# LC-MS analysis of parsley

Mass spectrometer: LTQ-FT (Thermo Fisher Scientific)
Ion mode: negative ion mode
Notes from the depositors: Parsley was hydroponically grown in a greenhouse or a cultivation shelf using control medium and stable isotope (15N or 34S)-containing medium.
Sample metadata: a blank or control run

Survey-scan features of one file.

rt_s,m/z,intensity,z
4379,251.098,1.9e3,-
4381,251.063,2.5e3,-
4381,251.239,2.3e3,-
4381,251.059,2.2e3,-
4386,251.055,2.5e3,-
4386,251.254,2.3e3,-
4386,503.115,2.0e3,-
4388,251.058,2.2e3,-
4390,251.089,1.9e3,-
4395,527.076,2.5e3,-
4402,707.234,2.4e3,-
4405,411.913,1.9e3,-
4405,288.052,1.9e3,-
4405,709.230,1.8e3,-
4405,253.079,1.8e3,-
4405,745.546,1.6e3,-
4407,614.189,1.2e3,-
4407,371.225,1.2e3,-
4410,359.262,9.3e2,-
4410,422.258,8.0e2,-
4415,520.103,6.8e2,-
4420,536.099,9.2e2,-
4423,552.076,7.0e2,-
4428,789.618,1.7e3,-
4428,690.891,1.2e3,-
4428,921.206,1.2e3,-
4428,614.116,7.7e2,-
4431,357.246,1.5e3,-
4431,449.382,9.2e2,-
4434,345.453,1.5e3,-
4434,368.485,1.5e3,-
4434,325.134,1.1e3,-
4434,520.090,1.0e3,-
4434,436.244,7.6e2,-
4434,304.203,7.4e2,-
4437,502.479,1.7e3,-
4437,373.241,9.8e2,-
4437,359.262,9.8e2,-
4440,345.461,1.3e3,-
4440,368.488,1.2e3,-
4440,491.133,9.7e2,-
4445,425.212,8.5e2,-
4445,219.845,7.3e2,-
4445,558.585,7.2e2,-
4448,397.254,7.1e2,-
4450,921.219,1.2e3,-
4450,520.090,1.1e3,-
4453,1381.813,2.0e3,-
4453,417.231,1.7e3,-
4453,620.181,6.9e2,-
4456,502.502,1.7e3,-
4456,1165.989,1.0e3,-
4456,392.291,8.8e2,-
4456,375.293,8.0e2,-
4458,570.198,1.5e3,-
4458,323.150,7.9e2,-
4461,303.217,1.1e3,-
4461,325.144,9.2e2,-
4461,280.983,8.0e2,-
4461,251.250,7.6e2,-
4464,844.095,8.7e2,-
4467,345.228,9.2e2,-
4467,1118.882,9.1e2,-
4469,359.262,1.3e3,-
4472,518.092,1.7e3,-
4475,345.458,1.4e3,-
4475,394.809,1.2e3,-
4475,325.137,1.1e3,-
4475,572.961,9.4e2,-
4475,590.971,8.4e2,-
4478,552.729,2.5e3,-
4478,921.201,1.5e3,-
4478,502.482,1.5e3,-
4478,357.246,1.3e3,-
4478,425.178,7.5e2,-
4478,450.226,7.3e2,-
4480,325.141,8.3e2,-
4480,452.232,7.8e2,-
4480,304.203,7.7e2,-
4480,614.121,7.7e2,-
4483,963.544,9.5e2,-
4486,787.447,1.2e3,-
4489,552.739,2.5e3,-
4489,502.492,1.4e3,-
4489,419.247,1.3e3,-
4489,325.144,9.6e2,-
4489,425.188,8.5e2,-
4489,520.088,8.2e2,-
4489,251.248,7.1e2,-
4491,518.091,1.5e3,-
4491,353.215,1.3e3,-
4491,449.221,9.2e2,-
4494,570.198,1.3e3,-
4494,408.286,8.9e2,-
4494,551.144,8.3e2,-
4494,361.223,6.9e2,-
4497,519.966,8.0e2,-
4497,345.459,7.6e2,-
4500,552.722,2.1e3,-
4500,789.589,1.9e3,-
4500,280.983,1.2e3,-
4500,552.714,7.4e2,-
4500,690.883,6.8e2,-
4503,375.293,1.1e3,-
4503,1118.879,7.6e2,-
4506,493.130,1.0e3,-
4506,221.842,7.0e2,-
4508,417.231,1.4e3,-
4508,339.236,8.7e2,-
4511,552.745,1.9e3,-
4511,357.246,1.8e3,-
4511,411.234,1.0e3,-
4511,560.169,9.2e2,-
4511,436.245,8.7e2,-
4511,502.512,8.1e2,-
4514,690.931,2.1e3,-
4514,552.753,1.9e3,-
4514,1381.843,1.9e3,-
4514,1105.484,1.8e3,-
4514,789.636,1.5e3,-
4514,690.955,1.3e3,-
4514,502.504,1.3e3,-
4514,552.763,1.1e3,-
4514,450.226,8.1e2,-
4514,325.150,7.4e2,-
4514,517.968,7.4e2,-
4517,518.092,1.4e3,-
4517,842.119,8.5e2,-
4517,516.727,7.8e2,-
4519,449.382,8.4e2,-
4522,552.735,2.4e3,-
4522,406.271,1.7e3,-
4522,371.226,1.2e3,-
4522,391.234,9.0e2,-
4522,425.181,8.3e2,-
4522,520.103,7.3e2,-
4525,453.252,2.0e3,1
4525,1105.449,1.9e3,-
4525,1105.986,1.1e3,-
4528,552.725,2.3e3,-
4528,480.815,1.1e3,-
4528,690.885,8.4e2,-
4528,554.135,8.3e2,-
4528,527.075,7.8e2,-
4531,921.205,1.2e3,-
4531,368.491,1.0e3,-
4531,460.616,9.2e2,-
4531,325.140,8.8e2,-
4531,394.811,7.9e2,-
4533,404.255,1.2e3,-
4536,786.444,2.1e3,-
4536,436.245,8.6e2,-
4536,750.995,7.5e2,-
4536,957.130,7.2e2,-
4536,361.278,7.1e2,-
4539,345.463,1.1e3,-
4539,339.236,7.0e2,-
4542,749.430,1.0e3,-
4542,1106.004,9.9e2,-
4542,484.127,7.9e2,-
4542,551.145,7.6e2,-
4545,520.217,1.9e3,-
4545,590.972,1.1e3,-
4545,520.090,9.9e2,-
4547,787.447,1.1e3,-
4547,375.257,8.7e2,-
4547,480.922,6.9e2,-
4550,614.175,2.1e3,-
4550,572.961,1.2e3,-
4550,528.971,7.7e2,-
4553,390.276,7.1e2,-
4553,424.273,7.0e2,-
4556,789.625,1.9e3,-
4556,502.495,1.3e3,-
4556,345.468,1.1e3,-
4556,368.499,9.8e2,-
4558,552.742,2.4e3,-
4558,1105.462,1.9e3,-
4558,394.976,1.7e3,-
4558,325.142,1.1e3,-
4558,522.101,7.2e2,-
4561,565.610,7.9e2,-
4564,393.223,8.1e2,-
4570,480.173,1.1e3,-
4573,552.753,2.4e3,-
4573,789.640,1.8e3,-
4573,502.504,1.5e3,-
4573,394.976,1.1e3,-
4573,425.197,9.6e2,-
4575,527.077,8.9e2,-
4575,215.165,7.9e2,-
4578,785.451,1.5e3,-
4578,343.212,8.1e2,-
4581,406.271,1.2e3,-
4584,345.460,1.2e3,-
4587,551.145,1.2e3,-
4587,325.139,1.0e3,-
4587,331.249,7.6e2,-
4589,789.619,1.9e3,-
4589,572.962,1.4e3,-
